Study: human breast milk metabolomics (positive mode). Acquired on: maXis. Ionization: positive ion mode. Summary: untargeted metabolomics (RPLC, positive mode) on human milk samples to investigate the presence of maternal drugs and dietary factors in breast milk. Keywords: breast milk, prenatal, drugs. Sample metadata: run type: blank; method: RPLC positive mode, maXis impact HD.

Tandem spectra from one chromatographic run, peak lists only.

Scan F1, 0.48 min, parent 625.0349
<masses>269.935 290.928 331.954 351.956 393.970 395.967 413.979 415.972 455.986 475.988 477.990 478.986 540.006 541.010 558.016 622.029 623.031</masses>
<heights>2 2 4 3 7 3 4 5 4 4 7 2 17 5 6 100 37</heights>

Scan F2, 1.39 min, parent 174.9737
<masses>80.950 82.983 92.910 104.862 104.998 107.954 113.944 120.955 122.950 130.995 132.078 138.960 139.953 140.961 146.064 156.963 157.971 158.970 168.926 168.966 172.951 174.974</masses>
<heights>15 12 8 15 12 16 11 15 12 10 11 11 12 7 10 22 13 10 13 13 14 100</heights>

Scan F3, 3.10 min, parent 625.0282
<masses>125.992 269.934 274.935 291.940 331.950 351.959 373.967 393.968 394.975 413.976 415.974 455.990 475.995 477.989 478.995 540.005 541.009 558.016 622.029 623.030 623.119</masses>
<heights>3 2 3 3 4 3 3 6 3 6 3 5 4 8 2 15 3 10 100 36 2</heights>

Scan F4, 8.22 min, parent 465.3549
<masses>89.059 96.879 107.964 133.088 170.990 171.133 172.139 184.051 191.033 206.914 219.024 240.089 258.129 269.954 299.068 305.007 306.039 330.818 353.225 353.853 362.941 366.818 378.874 384.212 403.202 419.204 463.195 465.356</masses>
<heights>10 6 10 10 8 7 8 6 7 8 7 8 9 6 7 7 7 7 14 7 7 9 7 9 6 8 7 100</heights>

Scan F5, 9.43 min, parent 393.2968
<masses>90.979 104.055 107.968 111.118 132.003 139.112 142.982 149.024 150.028 151.029 158.086 160.966 165.111 184.887 191.031 193.113 194.084 202.903 204.921 205.083 210.133 221.119 223.888 226.956 245.217 259.169 391.197 393.301</masses>
<heights>10 8 10 11 10 9 10 100 15 10 8 10 8 28 16 8 11 9 9 8 10 8 8 8 8 11 9 37</heights>

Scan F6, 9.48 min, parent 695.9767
<masses>87.045 89.052 115.082 117.092 184.893 190.938 216.925 233.181 261.172 283.272 284.819 291.220 313.204 321.180 359.205 360.220 365.010 365.102 413.294 417.244 417.316 469.323 515.309 531.313 545.358 589.354 616.991 675.445</masses>
<heights>100 26 23 33 38 23 25 23 24 23 30 33 28 26 34 32 23 30 28 35 30 23 31 23 29 24 33 28</heights>

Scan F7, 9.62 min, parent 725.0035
<masses>87.045 89.052 107.970 115.084 117.094 125.020 145.086 146.093 157.125 194.126 200.126 203.129 206.144 216.933 226.958 261.172 277.126 280.311 296.867 311.215 320.877 365.108 371.303 417.247 427.288 509.913 546.382 704.975</masses>
<heights>100 41 39 44 78 41 37 38 42 40 36 64 43 41 36 58 39 38 39 39 45 40 44 47 41 39 43 48</heights>

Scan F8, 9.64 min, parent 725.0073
<masses>52.020 80.946 87.046 97.099 99.079 117.093 117.998 145.094 175.142 184.893 200.127 203.132 205.138 220.877 229.144 233.177 247.099 255.162 261.173 341.201 345.227 417.252 534.336 704.487 704.538 704.984 705.479 721.486</masses>
<heights>27 30 100 28 44 39 25 57 34 31 60 56 28 27 33 27 28 31 29 32 27 73 45 40 28 33 39 38</heights>

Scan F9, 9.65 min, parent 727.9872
<masses>53.942 87.046 115.080 117.091 145.091 184.899 185.996 203.135 221.146 255.158 261.171 284.820 294.895 319.226 362.937 371.241 385.741 388.835 390.346 417.256 457.280 573.401 626.426 632.431 704.473 705.514 720.558 727.982</masses>
<heights>18 57 15 16 27 16 15 23 15 28 27 20 15 15 17 21 16 15 18 16 29 18 15 20 20 17 17 100</heights>

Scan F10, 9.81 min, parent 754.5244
<masses>87.046 104.998 107.968 117.095 140.966 145.094 157.132 203.132 204.139 216.921 224.066 226.951 262.184 280.877 322.113 341.336 359.211 389.255 415.236 417.257 451.229 475.289 533.333 649.406 733.497 734.004 747.525 751.521</masses>
<heights>61 30 45 68 36 59 37 100 43 44 29 37 55 30 35 31 66 34 37 29 30 29 37 45 54 35 31 32</heights>

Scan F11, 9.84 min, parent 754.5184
<masses>87.046 88.050 108.091 115.074 145.093 173.099 184.894 200.122 203.132 205.110 216.942 226.950 233.174 250.904 254.105 259.183 261.187 276.895 284.818 341.206 429.284 430.718 450.782 475.289 499.992 649.428 733.496 734.005</masses>
<heights>55 48 53 38 78 36 43 38 64 41 37 35 100 34 48 40 36 34 45 45 35 34 35 40 39 36 49 33</heights>

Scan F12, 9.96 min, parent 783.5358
<masses>87.045 90.975 115.077 145.087 165.092 175.135 186.120 200.126 203.130 204.130 226.957 229.142 233.170 255.166 316.712 319.209 341.194 347.018 412.872 417.252 418.245 475.039 475.295 475.355 515.322 591.376 733.477 763.032</masses>
<heights>100 20 17 23 20 26 20 39 74 24 21 29 29 17 18 25 20 18 22 23 24 17 26 21 27 20 18 23</heights>

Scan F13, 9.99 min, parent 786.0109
<masses>87.044 101.094 107.968 132.992 158.963 163.000 175.135 177.109 203.130 229.142 246.005 262.118 264.900 284.816 288.986 431.723 487.314 515.313 529.975 550.712 573.364 583.869 592.375 704.467 716.835 763.489 766.518 786.015</masses>
<heights>16 7 8 9 7 7 7 8 21 7 9 8 8 7 8 8 9 8 7 7 8 8 8 8 7 7 10 100</heights>

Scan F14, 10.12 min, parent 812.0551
<masses>50.052 82.945 87.044 99.081 115.079 125.080 145.082 175.131 190.906 200.125 203.127 226.958 229.140 233.178 261.170 341.186 420.878 423.992 433.185 457.279 475.283 515.330 533.323 592.387 649.412 650.415 707.453 809.562</masses>
<heights>21 27 100 21 22 22 26 46 34 58 87 26 39 26 46 41 21 21 21 29 38 44 39 27 22 27 29 26</heights>

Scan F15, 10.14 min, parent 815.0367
<masses>87.045 99.077 107.968 123.940 146.088 186.119 200.125 203.128 243.092 252.877 255.148 261.170 271.186 276.872 279.176 287.184 319.206 341.192 417.248 490.837 506.691 542.827 549.112 573.358 575.759 649.412 791.538 815.036</masses>
<heights>17 8 8 9 7 14 16 33 8 8 8 12 8 8 8 7 10 11 7 7 7 8 7 11 7 8 10 100</heights>

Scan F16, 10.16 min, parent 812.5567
<masses>87.045 117.090 173.121 200.118 203.128 215.173 233.172 243.942 252.201 252.972 307.930 309.830 371.242 377.250 380.001 415.221 420.692 425.168 436.884 457.340 475.275 487.779 515.317 631.396 650.427 713.544 745.944 791.529</masses>
<heights>100 28 30 79 90 33 42 35 29 28 28 31 30 30 31 33 29 30 30 30 31 31 35 36 36 39 28 46</heights>

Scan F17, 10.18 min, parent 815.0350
<masses>87.045 107.966 117.091 163.917 200.126 204.132 219.054 226.953 229.078 261.167 298.977 335.743 341.195 359.183 365.103 373.304 428.914 441.212 476.401 478.881 506.687 511.181 533.330 640.896 733.478 734.005 792.028 815.033</masses>
<heights>15 12 14 13 26 12 14 20 12 32 13 13 19 14 14 12 13 15 12 13 12 13 14 14 17 16 31 100</heights>

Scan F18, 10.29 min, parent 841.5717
<masses>87.046 88.048 115.079 117.092 157.124 175.136 200.120 203.128 216.922 226.950 229.139 231.160 233.175 261.169 319.207 329.052 331.736 359.207 415.229 417.244 457.274 475.301 591.378 705.451 708.458 765.542 821.047 838.554</masses>
<heights>100 22 20 37 37 22 52 96 27 40 44 20 29 21 30 20 21 25 29 28 20 24 34 22 20 21 24 20</heights>

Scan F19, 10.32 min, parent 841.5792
<masses>76.913 87.045 100.087 115.079 117.089 145.085 147.077 175.131 200.123 203.128 226.954 227.954 229.142 243.943 258.164 261.166 279.183 291.216 313.201 367.272 399.238 475.284 523.370 587.418 592.373 823.541 838.604 839.617</masses>
<heights>20 100 26 22 38 24 21 23 22 66 20 23 25 28 43 23 20 20 19 21 30 45 20 25 20 31 22 21</heights>

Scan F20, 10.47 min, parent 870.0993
<masses>87.044 117.091 118.093 132.987 145.087 175.133 186.125 200.119 203.129 217.046 226.951 235.159 258.165 261.170 341.195 342.743 357.193 369.060 418.249 435.294 457.282 475.290 533.331 591.364 689.459 765.007 821.528 849.542</masses>
<heights>33 25 15 15 24 15 17 33 100 17 34 16 15 26 17 27 15 16 21 19 28 23 21 17 21 17 18 16</heights>

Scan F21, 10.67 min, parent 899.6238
<masses>87.044 97.065 117.091 145.086 146.092 158.969 173.100 187.130 200.122 201.125 203.128 226.112 226.950 233.174 261.171 261.205 262.172 291.224 320.212 359.205 417.253 441.286 443.168 475.292 545.369 649.417 766.480 899.620</masses>
<heights>100 20 45 32 20 19 22 19 45 19 58 25 46 20 38 19 19 19 19 34 32 20 19 24 20 22 19 27</heights>

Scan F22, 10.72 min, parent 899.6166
<masses>87.044 145.084 157.125 175.137 200.121 203.126 216.946 221.000 226.954 229.143 233.169 234.178 268.962 298.974 352.799 381.237 399.046 399.236 400.278 420.930 456.961 503.207 503.332 562.189 650.279 837.062 879.448 881.596</masses>
<heights>100 51 38 47 30 31 31 32 55 37 53 33 33 52 30 31 33 32 36 36 34 37 30 30 32 32 34 32</heights>

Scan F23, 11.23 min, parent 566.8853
<masses>90.976 132.982 158.077 158.965 162.997 177.013 184.898 195.104 198.993 214.046 226.950 227.963 228.954 238.954 254.162 267.042 268.040 297.104 299.862 303.110 310.315 329.203 377.176 429.304 430.974 456.523 497.218 565.294</masses>
<heights>39 12 14 56 12 12 12 11 12 11 100 11 14 11 14 11 12 12 14 16 31 13 12 13 13 13 12 14</heights>

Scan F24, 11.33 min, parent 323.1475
<masses>115.964 118.970 128.064 133.024 155.084 158.081 166.075 167.093 172.096 178.904 184.892 188.102 189.052 194.081 212.001 221.115 232.172 240.268 243.893 251.119 252.124 254.099 265.113 267.042 276.123 278.145 278.174 323.147</masses>
<heights>11 11 7 11 14 14 11 8 23 8 8 9 11 10 11 8 13 10 11 16 12 27 11 15 12 15 10 100</heights>

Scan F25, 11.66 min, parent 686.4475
<masses>87.046 90.977 132.993 162.996 177.011 200.120 203.135 226.956 233.115 233.179 245.077 245.112 255.149 280.997 282.959 287.182 341.191 417.250 451.784 475.118 476.292 568.373 568.871 569.364 598.884 649.417 683.487 683.948</masses>
<heights>67 51 56 50 63 56 55 99 53 52 52 51 100 65 53 50 72 49 50 57 50 59 54 52 50 53 52 83</heights>

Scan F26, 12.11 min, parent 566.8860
<masses>87.042 90.978 141.968 158.964 162.997 171.042 179.047 191.033 220.994 226.951 226.987 235.131 267.052 268.991 311.318 313.103 319.207 327.222 337.127 340.992 343.213 346.968 362.921 365.104 412.099 417.232 545.372 565.380</masses>
<heights>9 11 10 84 10 11 10 10 9 100 12 9 9 9 12 9 9 13 11 11 10 10 9 9 10 12 9 12</heights>

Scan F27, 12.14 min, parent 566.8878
<masses>87.045 90.978 157.063 158.962 159.966 159.988 160.044 160.976 177.034 195.074 213.006 226.952 235.031 243.948 258.960 275.113 277.118 284.291 294.940 295.005 303.111 328.926 329.359 343.225 365.098 367.191 403.027 564.379</masses>
<heights>16 26 13 77 10 12 14 11 11 10 11 100 12 14 10 11 13 11 12 11 11 11 15 12 17 12 12 25</heights>

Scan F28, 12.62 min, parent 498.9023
<masses>90.976 101.074 121.113 133.088 148.986 156.988 158.965 159.160 161.021 162.998 200.067 213.009 213.090 226.951 229.084 249.014 267.049 331.831 345.202 365.104 365.148 367.165 375.184 455.225 473.355 473.399 496.338 497.344</masses>
<heights>58 17 13 12 21 12 90 13 20 17 15 17 12 100 26 13 13 12 13 53 13 14 16 12 15 14 12 13</heights>

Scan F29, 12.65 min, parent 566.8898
<masses>90.977 100.862 106.973 129.987 141.030 156.992 158.964 168.102 177.009 189.017 226.952 227.049 229.003 261.118 267.052 272.984 277.075 280.997 282.280 294.006 317.169 321.139 343.218 345.117 357.013 373.227 379.056 544.855</masses>
<heights>17 8 8 8 10 8 53 9 8 11 100 9 8 8 9 8 8 9 8 8 9 8 12 10 8 9 8 9</heights>

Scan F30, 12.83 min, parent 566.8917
<masses>90.978 104.988 107.969 135.105 148.984 156.832 158.966 162.998 172.092 190.973 191.025 202.900 207.946 226.953 229.002 230.983 233.085 235.026 245.037 252.875 267.045 270.805 293.026 328.030 354.962 430.291 445.289 564.645</masses>
<heights>41 13 28 11 13 11 83 19 11 14 13 14 14 100 12 16 13 11 14 11 18 12 12 12 11 11 12 12</heights>

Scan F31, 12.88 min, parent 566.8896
<masses>90.977 133.022 158.964 160.968 161.016 162.999 177.014 189.088 194.090 203.135 205.043 217.091 226.953 227.061 259.928 265.133 266.183 267.046 310.308 315.200 344.228 365.102 447.010 453.341 467.110 563.833 564.645 565.356</masses>
<heights>34 12 56 10 17 11 29 15 10 15 11 12 100 11 10 11 11 13 11 11 11 12 12 11 14 10 17 11</heights>

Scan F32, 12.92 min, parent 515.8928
<masses>67.046 107.969 148.987 158.966 161.017 162.014 173.021 175.036 175.954 177.015 197.072 226.953 227.094 243.940 245.055 245.080 279.157 309.138 311.083 315.186 316.196 335.105 347.188 365.115 471.377 471.409 497.427 513.422</masses>
<heights>41 77 54 82 56 36 48 90 67 36 37 100 34 74 52 38 37 43 36 56 39 38 37 47 35 36 36 40</heights>

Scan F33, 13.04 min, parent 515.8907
<masses>90.975 104.112 106.950 107.967 124.902 132.101 148.045 148.988 158.968 159.067 161.021 162.987 175.036 175.064 175.956 176.979 184.980 186.108 203.012 224.125 226.953 227.030 244.986 265.942 299.205 383.242 407.348 469.310</masses>
<heights>46 30 30 100 36 28 28 40 45 28 29 29 31 30 40 35 28 29 29 26 65 35 30 29 40 31 29 27</heights>

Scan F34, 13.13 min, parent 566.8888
<masses>90.978 148.979 154.132 158.965 161.022 164.001 172.094 173.011 177.013 181.083 205.009 218.922 226.951 230.988 255.057 280.996 282.277 284.288 284.311 293.154 295.958 310.313 317.200 343.221 365.097 413.263 564.363 565.329</masses>
<heights>31 8 8 58 9 9 17 10 8 8 9 9 100 12 8 8 8 11 8 8 9 8 8 12 17 8 8 10</heights>

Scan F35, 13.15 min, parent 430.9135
<masses>90.978 93.069 129.071 140.987 142.082 146.064 158.073 158.966 161.018 162.995 163.023 165.133 179.032 217.049 226.954 227.097 266.179 295.155 311.291 330.164 343.229 347.099 361.326 365.105 366.099 366.137 374.184 429.290</masses>
<heights>40 13 11 10 12 12 13 100 26 24 10 16 10 11 68 10 10 12 19 12 10 11 11 58 13 12 13 25</heights>

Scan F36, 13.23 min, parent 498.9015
<masses>85.103 90.977 107.967 133.988 135.003 144.113 148.983 158.964 160.968 162.996 172.220 189.008 198.960 226.952 231.104 261.214 267.065 298.154 315.189 319.115 339.204 345.257 365.101 365.127 429.252 455.420 496.820 497.325</masses>
<heights>9 25 10 8 8 9 11 100 9 13 9 9 9 50 9 8 15 8 9 9 9 9 11 15 8 12 9 15</heights>

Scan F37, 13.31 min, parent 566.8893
<masses>89.061 90.977 92.981 146.103 148.983 158.964 161.023 163.003 172.094 175.952 177.012 205.051 209.007 226.952 227.955 229.192 235.128 263.045 268.021 279.000 282.130 297.096 312.330 315.193 357.009 365.101 369.232 544.868</masses>
<heights>10 30 13 9 8 57 12 15 10 9 20 10 9 100 11 8 8 8 9 9 12 8 8 9 14 9 9 9</heights>

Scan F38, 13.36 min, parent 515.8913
<masses>90.978 107.969 109.971 136.987 148.978 151.072 158.966 161.016 162.995 177.018 184.981 193.049 216.967 226.951 240.083 242.037 245.109 279.014 297.088 309.134 310.979 313.061 315.190 327.227 347.188 365.106 365.137 513.401</masses>
<heights>33 41 32 39 32 32 100 34 45 68 35 32 34 73 31 32 48 31 32 44 40 31 42 42 37 89 38 46</heights>

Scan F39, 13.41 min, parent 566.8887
<masses>90.977 92.985 107.968 127.134 158.966 162.997 174.970 175.034 184.202 198.960 205.006 226.951 227.964 229.000 254.093 277.065 280.966 294.941 299.159 314.036 337.132 343.227 345.183 365.104 427.285 563.382 564.356 564.399</masses>
<heights>24 12 12 14 81 18 11 12 15 12 25 100 12 16 13 14 14 14 11 12 15 16 14 14 13 16 22 11</heights>

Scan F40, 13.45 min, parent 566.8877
<masses>90.975 107.964 158.964 158.987 162.997 169.054 184.982 209.076 213.020 213.244 226.953 228.951 267.044 268.933 279.120 291.126 298.886 310.310 310.898 313.325 317.041 325.198 343.225 364.002 365.109 370.168 442.795 545.350</masses>
<heights>8 10 27 13 16 9 8 10 8 9 100 8 8 8 8 8 9 10 9 8 9 8 11 8 19 10 9 9</heights>

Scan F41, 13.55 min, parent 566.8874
<masses>82.925 83.886 90.977 94.067 98.913 123.116 123.902 134.998 148.984 158.964 159.973 161.017 162.021 177.020 184.971 191.052 226.952 233.971 237.080 267.043 281.286 283.262 296.998 335.039 349.179 365.107 366.117 551.401</masses>
<heights>13 17 37 17 12 12 13 13 23 100 12 26 14 13 16 12 90 14 13 25 12 15 12 13 12 12 13 14</heights>

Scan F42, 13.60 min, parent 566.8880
<masses>90.978 130.091 131.978 148.979 149.017 158.965 162.015 177.013 180.960 225.010 226.951 227.948 237.111 261.066 267.042 268.994 269.951 274.187 284.324 294.940 343.980 388.251 399.280 417.090 431.116 564.382 564.648 565.365</masses>
<heights>21 6 6 6 6 35 6 8 6 7 100 10 7 6 6 6 9 7 8 9 8 6 6 6 8 7 6 6</heights>

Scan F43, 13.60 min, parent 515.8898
<masses>90.977 107.966 118.974 123.039 145.069 148.983 158.966 175.955 177.013 177.040 189.052 226.952 243.025 243.941 245.111 257.268 268.108 284.962 295.199 296.153 296.995 315.191 327.219 342.224 365.106 427.293 451.204 487.238</masses>
<heights>37 71 21 24 22 29 100 31 24 42 22 78 34 31 22 27 33 22 25 29 21 22 23 26 29 24 23 33</heights>

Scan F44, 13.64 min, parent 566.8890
<masses>90.978 107.967 128.073 129.990 143.865 158.965 160.986 161.018 162.999 177.017 199.165 226.951 230.984 267.044 268.177 283.321 294.170 300.301 311.306 323.051 343.229 347.188 362.999 365.111 403.010 450.214 461.251 564.441</masses>
<heights>20 7 7 9 7 45 10 13 12 8 7 100 9 9 8 8 7 9 7 7 8 8 8 8 8 8 8 8</heights>

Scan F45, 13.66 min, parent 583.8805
<masses>90.992 97.062 107.965 147.008 147.102 158.966 159.966 161.018 163.002 175.956 178.979 226.953 243.034 243.942 273.138 280.071 295.108 311.134 315.187 343.222 345.191 365.109 451.248 459.208 580.354 581.274 581.347 581.489</masses>
<heights>14 13 20 12 13 73 16 10 11 30 14 100 11 31 12 11 13 13 13 15 12 19 11 11 14 30 13 12</heights>

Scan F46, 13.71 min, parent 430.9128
<masses>89.113 90.976 95.089 107.964 158.964 159.172 161.024 163.001 177.017 184.978 198.069 212.797 213.017 226.955 226.994 227.951 230.980 247.989 283.096 293.137 294.929 327.219 345.194 365.105 383.287 429.218 429.275 429.321</masses>
<heights>10 58 12 11 100 9 9 9 11 9 9 9 10 47 9 9 10 10 9 9 10 10 11 45 10 12 9 16</heights>

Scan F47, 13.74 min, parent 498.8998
<masses>90.978 127.933 135.009 158.965 159.032 159.971 161.019 162.021 162.997 178.022 181.013 184.981 186.109 197.078 213.012 226.950 226.985 267.039 270.140 298.975 303.013 361.008 365.101 435.418 458.220 496.323 496.474 496.824</masses>
<heights>9 11 9 74 9 12 23 14 20 9 9 9 10 11 17 100 12 10 9 17 10 10 17 12 9 17 11 9</heights>

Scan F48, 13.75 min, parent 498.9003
<masses>90.976 156.016 158.964 163.000 172.098 186.111 187.037 206.957 213.016 213.108 226.952 229.082 243.077 255.063 267.042 272.964 295.019 295.128 297.102 329.063 332.954 338.125 343.221 365.101 415.270 428.317 429.128 461.344</masses>
<heights>46 10 100 10 10 17 9 8 11 10 86 9 10 8 9 8 10 9 10 10 9 8 16 26 11 8 8 11</heights>

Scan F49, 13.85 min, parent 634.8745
<masses>90.974 101.076 135.003 140.073 148.983 158.965 161.021 177.015 177.090 226.952 226.998 243.947 267.044 278.075 294.933 295.010 298.972 321.149 326.939 341.199 349.009 365.106 366.110 374.256 419.180 430.910 511.162 632.422</masses>
<heights>9 9 11 9 9 31 10 13 9 100 15 10 26 9 9 9 9 9 11 9 9 66 9 11 9 11 9 10</heights>

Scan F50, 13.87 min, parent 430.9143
<masses>90.977 91.977 156.968 158.101 158.964 161.019 163.005 164.162 166.085 170.965 171.084 172.108 189.049 192.073 203.049 226.953 227.029 237.041 275.057 305.087 311.186 365.106 365.203 366.107 428.302 428.725 429.280 429.321</masses>
<heights>37 8 7 11 43 13 11 7 7 9 8 7 7 8 9 39 13 10 7 7 7 100 7 7 10 7 26 14</heights>

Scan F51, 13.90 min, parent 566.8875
<masses>90.977 107.966 148.983 158.965 163.000 172.985 177.014 188.028 217.097 226.952 228.032 250.953 252.963 267.045 283.280 294.944 296.150 299.196 339.006 345.206 365.107 401.269 403.020 454.221 534.317 563.374 564.382 564.603</masses>
<heights>55 26 20 100 11 12 25 12 11 100 12 12 18 39 14 12 12 12 11 15 33 13 23 12 13 17 14 12</heights>

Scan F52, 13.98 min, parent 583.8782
<masses>90.978 106.952 107.971 111.045 158.964 170.967 175.956 176.979 184.985 213.012 223.091 226.951 231.065 243.099 243.941 245.946 249.142 260.929 279.024 311.000 315.189 315.225 365.116 520.426 527.338 560.377 581.270 582.376</masses>
<heights>28 12 34 12 59 11 26 11 11 20 12 100 11 10 51 11 10 12 10 11 12 10 28 11 11 10 18 12</heights>
